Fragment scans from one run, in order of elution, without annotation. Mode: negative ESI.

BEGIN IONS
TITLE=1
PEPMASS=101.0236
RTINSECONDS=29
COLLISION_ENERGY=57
57.034 50
101.024 100
END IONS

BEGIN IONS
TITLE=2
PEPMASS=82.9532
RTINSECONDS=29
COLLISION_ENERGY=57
50.963 1
66.958 12
82.953 100
END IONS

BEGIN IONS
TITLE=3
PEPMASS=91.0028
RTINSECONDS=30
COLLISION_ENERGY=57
53.519 97
73.525 91
81.025 100
85.495 89
END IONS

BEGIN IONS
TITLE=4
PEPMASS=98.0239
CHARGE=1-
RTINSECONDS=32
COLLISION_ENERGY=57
61.777 32
65.463 33
66.772 32
68.773 38
71.141 30
84.013 35
86.184 40
86.407 32
98.024 100
END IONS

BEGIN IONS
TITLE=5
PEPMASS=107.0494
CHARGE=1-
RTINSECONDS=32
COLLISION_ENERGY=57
72.034 1
107.049 100
END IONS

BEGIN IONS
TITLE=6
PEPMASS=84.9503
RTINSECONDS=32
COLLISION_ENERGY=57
52.960 1
68.955 13
84.950 100
END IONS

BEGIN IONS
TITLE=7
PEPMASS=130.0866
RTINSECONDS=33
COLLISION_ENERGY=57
54.683 5
130.087 100
END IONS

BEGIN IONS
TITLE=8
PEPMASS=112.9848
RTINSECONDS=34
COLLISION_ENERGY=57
68.995 100
112.985 4
END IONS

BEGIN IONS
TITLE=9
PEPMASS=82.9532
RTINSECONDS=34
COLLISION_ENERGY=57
66.958 13
82.953 100
END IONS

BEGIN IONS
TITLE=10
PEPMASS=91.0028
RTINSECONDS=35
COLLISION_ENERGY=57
61.044 82
62.347 92
68.940 100
71.506 92
END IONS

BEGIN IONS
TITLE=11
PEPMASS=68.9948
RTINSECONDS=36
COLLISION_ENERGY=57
60.424 4
68.995 100
END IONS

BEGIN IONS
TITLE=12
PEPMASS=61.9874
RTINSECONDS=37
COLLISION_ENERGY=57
61.987 100
END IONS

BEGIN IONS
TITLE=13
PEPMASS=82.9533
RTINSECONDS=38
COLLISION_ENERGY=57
66.958 13
82.953 100
END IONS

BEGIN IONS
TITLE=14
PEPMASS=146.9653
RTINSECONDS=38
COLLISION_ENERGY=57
61.987 100
87.924 15
102.948 23
123.946 8
END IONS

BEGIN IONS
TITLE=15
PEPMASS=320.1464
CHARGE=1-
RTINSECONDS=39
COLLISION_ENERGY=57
61.987 100
121.554 5
257.150 10
276.920 5
END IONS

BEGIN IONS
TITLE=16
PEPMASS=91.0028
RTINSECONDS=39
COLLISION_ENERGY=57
56.185 96
62.172 100
END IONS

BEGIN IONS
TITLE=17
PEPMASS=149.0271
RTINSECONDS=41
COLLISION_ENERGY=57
57.881 88
58.223 87
59.629 75
61.655 94
66.418 78
70.602 90
76.236 88
110.914 77
135.589 100
147.201 97
END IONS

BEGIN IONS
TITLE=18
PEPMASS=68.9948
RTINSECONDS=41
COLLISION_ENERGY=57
66.553 5
68.995 100
END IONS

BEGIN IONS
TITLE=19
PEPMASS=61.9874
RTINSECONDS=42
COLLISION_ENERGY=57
61.987 100
END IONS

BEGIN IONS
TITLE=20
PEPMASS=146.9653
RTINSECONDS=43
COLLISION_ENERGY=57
61.987 100
87.924 4
102.948 8
123.946 3
END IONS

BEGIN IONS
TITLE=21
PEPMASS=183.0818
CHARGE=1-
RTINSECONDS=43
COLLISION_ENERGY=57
68.995 4
112.985 7
116.994 2
126.002 3
139.051 9
139.092 94
183.082 100
END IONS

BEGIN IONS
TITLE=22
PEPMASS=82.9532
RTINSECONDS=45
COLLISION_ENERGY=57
50.963 1
66.958 11
77.987 1
82.953 100
END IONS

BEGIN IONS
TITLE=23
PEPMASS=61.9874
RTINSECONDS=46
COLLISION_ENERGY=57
61.987 100
END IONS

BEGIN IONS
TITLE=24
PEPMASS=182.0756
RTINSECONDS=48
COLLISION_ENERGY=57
108.044 17
120.044 6
138.055 36
138.085 86
154.031 6
182.075 100
END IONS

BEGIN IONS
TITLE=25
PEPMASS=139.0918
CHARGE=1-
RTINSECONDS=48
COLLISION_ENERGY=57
84.013 12
104.113 13
111.007 17
139.092 100
END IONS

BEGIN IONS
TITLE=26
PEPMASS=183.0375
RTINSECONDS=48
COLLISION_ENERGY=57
139.092 100
139.122 2
END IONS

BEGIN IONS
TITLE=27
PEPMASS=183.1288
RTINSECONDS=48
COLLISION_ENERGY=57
139.092 100
END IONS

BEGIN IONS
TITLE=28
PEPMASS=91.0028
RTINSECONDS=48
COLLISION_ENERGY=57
75.861 100
END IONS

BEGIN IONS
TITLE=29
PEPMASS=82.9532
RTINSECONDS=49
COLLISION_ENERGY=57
66.958 15
82.953 100
END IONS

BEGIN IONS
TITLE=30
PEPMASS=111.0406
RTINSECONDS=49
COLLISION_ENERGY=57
53.004 93
55.793 91
59.727 100
76.262 97
END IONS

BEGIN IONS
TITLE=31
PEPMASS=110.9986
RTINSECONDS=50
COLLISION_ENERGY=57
64.046 100
81.578 90
END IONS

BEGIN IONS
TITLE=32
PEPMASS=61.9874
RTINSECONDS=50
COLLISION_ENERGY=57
61.987 100
END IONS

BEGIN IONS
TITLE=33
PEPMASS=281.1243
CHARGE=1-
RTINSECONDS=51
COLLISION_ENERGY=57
50.039 76
65.454 100
80.792 73
269.228 79
270.447 84
END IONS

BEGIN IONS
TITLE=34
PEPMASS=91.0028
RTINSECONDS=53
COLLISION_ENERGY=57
53.906 100
END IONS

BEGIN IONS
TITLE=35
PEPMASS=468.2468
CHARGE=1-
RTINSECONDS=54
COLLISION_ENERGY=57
53.602 79
62.545 82
72.177 100
102.712 81
106.245 91
118.471 90
134.787 80
151.677 90
194.862 84
END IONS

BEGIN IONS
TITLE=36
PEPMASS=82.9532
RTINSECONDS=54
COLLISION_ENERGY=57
66.958 12
78.994 1
82.953 100
END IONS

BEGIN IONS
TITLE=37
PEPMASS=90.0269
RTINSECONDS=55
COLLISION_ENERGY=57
63.217 3
68.865 4
71.997 4
77.812 3
90.027 100
END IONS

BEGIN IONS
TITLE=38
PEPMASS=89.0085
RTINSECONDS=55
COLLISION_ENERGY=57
50.271 36
53.153 33
54.541 32
58.208 33
61.873 36
65.109 32
69.829 36
71.013 100
87.008 41
END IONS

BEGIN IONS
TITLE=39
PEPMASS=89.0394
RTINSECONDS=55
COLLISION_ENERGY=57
60.128 39
71.013 99
75.691 34
76.587 36
84.611 31
85.192 33
87.008 100
END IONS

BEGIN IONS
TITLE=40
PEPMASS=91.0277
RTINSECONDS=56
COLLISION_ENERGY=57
54.332 6
75.818 8
91.028 100
END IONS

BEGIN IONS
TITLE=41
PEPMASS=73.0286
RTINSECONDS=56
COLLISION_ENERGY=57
50.763 2
53.871 2
73.029 100
END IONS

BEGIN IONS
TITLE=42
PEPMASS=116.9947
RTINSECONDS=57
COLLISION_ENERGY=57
73.029 100
99.008 11
END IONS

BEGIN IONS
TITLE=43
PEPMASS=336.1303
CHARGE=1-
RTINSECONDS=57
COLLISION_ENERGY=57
73.029 31
117.019 100
119.421 15
183.586 14
327.868 15
END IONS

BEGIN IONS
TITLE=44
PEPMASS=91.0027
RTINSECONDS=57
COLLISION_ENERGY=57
80.312 100
END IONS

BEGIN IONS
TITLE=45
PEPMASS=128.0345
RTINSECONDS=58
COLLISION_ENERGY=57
74.691 8
75.815 9
79.956 10
88.310 7
93.598 10
120.351 8
128.035 100
END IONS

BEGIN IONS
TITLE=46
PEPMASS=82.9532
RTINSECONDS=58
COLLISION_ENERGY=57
63.986 1
66.958 11
67.083 1
82.953 100
END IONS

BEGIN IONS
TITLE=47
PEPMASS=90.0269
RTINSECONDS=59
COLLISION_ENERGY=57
64.046 4
74.803 4
88.088 4
90.027 100
END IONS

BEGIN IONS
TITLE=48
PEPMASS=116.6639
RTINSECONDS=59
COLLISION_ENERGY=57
54.388 33
73.028 100
85.539 36
END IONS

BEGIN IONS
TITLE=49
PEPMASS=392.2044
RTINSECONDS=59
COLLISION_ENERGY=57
81.969 53
218.103 100
278.117 63
301.133 66
314.866 81
END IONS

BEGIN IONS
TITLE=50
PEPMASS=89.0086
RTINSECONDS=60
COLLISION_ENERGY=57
53.290 63
57.100 62
59.892 61
71.013 100
END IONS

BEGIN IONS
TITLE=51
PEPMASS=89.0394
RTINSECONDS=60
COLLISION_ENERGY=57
71.013 100
72.992 15
87.008 75
END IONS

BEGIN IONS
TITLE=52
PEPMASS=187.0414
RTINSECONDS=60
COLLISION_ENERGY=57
71.013 3
115.020 67
116.995 4
166.991 3
187.041 100
END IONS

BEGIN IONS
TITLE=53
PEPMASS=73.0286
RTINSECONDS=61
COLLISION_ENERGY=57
73.029 100
END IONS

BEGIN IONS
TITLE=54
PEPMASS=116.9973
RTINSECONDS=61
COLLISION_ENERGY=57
73.029 100
99.008 10
END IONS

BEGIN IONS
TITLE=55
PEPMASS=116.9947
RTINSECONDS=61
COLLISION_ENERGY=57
73.029 100
99.008 10
END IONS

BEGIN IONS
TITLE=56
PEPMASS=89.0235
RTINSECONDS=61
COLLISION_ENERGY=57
51.638 3
56.316 3
63.469 3
67.378 3
89.024 100
END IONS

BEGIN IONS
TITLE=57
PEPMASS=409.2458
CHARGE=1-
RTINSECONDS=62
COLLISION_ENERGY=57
56.783 25
57.289 23
68.427 23
90.021 25
139.360 24
145.736 27
213.124 34
409.246 100
END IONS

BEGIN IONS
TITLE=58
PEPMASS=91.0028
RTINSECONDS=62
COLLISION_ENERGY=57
61.224 100
END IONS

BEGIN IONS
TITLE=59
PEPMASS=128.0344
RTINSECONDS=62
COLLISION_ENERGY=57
79.956 12
128.035 100
END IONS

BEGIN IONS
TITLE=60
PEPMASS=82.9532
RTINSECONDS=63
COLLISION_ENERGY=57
66.958 12
71.050 1
82.953 100
END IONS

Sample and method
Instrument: Thermo Q Exactive HF hybrid Orbitrap
Preparation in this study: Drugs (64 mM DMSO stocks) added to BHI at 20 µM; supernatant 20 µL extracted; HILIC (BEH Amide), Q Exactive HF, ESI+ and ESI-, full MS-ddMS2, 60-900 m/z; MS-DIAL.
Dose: 20 µM
Material: bacterial growth medium
Treatment: Granisetronhydrochloride
Medium: Brain Heart Infusion
Run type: medium control
Data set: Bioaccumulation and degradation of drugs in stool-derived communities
